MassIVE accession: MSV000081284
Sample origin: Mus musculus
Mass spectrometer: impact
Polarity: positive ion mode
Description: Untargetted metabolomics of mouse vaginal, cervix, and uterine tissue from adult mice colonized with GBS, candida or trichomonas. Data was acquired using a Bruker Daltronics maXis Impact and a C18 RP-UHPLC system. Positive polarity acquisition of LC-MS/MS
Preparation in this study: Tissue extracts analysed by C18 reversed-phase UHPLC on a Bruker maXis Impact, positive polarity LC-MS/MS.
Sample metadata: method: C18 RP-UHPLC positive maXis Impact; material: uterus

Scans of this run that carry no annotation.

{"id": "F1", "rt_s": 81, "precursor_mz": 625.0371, "peak_mz": [623.0318, 622.0292, 558.0174, 540.0057, 477.9900], "rel_int": [17, 100, 4, 10, 4]}

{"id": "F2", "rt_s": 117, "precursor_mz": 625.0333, "peak_mz": [623.0316, 622.0291, 558.0168, 540.0059, 477.9893], "rel_int": [17, 100, 4, 10, 4]}

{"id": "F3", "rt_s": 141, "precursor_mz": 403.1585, "peak_mz": [403.1582, 202.1127], "rel_int": [100, 12]}

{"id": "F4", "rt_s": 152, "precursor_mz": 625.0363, "peak_mz": [623.0316, 622.0291, 558.0164, 540.0060, 477.9890], "rel_int": [17, 100, 4, 11, 4]}

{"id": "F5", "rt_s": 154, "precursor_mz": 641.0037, "peak_mz": [640.9982, 603.0231, 602.0228, 601.9384, 562.0052, 517.9943], "rel_int": [8, 14, 100, 6, 6, 6]}

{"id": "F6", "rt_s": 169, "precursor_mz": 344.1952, "peak_mz": [344.1954, 202.1089, 176.1030, 150.0917, 145.0497], "rel_int": [100, 15, 3, 4, 4]}

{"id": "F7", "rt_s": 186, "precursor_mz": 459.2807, "peak_mz": [456.2678, 136.0748, 133.0868, 129.1031, 89.0600], "rel_int": [100, 77, 74, 60, 78]}

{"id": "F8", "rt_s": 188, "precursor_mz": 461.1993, "peak_mz": [461.2001, 459.1855, 162.0235, 139.1139, 129.1023, 89.0590], "rel_int": [100, 29, 3, 4, 6, 5]}

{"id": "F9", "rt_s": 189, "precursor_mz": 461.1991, "peak_mz": [461.2008, 459.1812, 202.1067, 129.1010], "rel_int": [100, 25, 3, 4]}

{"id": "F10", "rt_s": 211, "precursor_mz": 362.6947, "peak_mz": [362.6964, 359.2480, 338.9129, 310.9139, 145.0517], "rel_int": [100, 73, 73, 89, 67]}

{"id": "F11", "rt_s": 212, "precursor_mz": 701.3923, "peak_mz": [701.3941, 645.0130, 644.0096, 622.0439, 129.1035, 120.0854, 86.1001], "rel_int": [100, 2, 10, 2, 2, 2, 2]}

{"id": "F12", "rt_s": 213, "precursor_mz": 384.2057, "peak_mz": [384.2061, 381.6921, 381.1927, 331.2152, 251.0842, 202.1060, 89.0605], "rel_int": [100, 18, 10, 23, 10, 11, 14]}
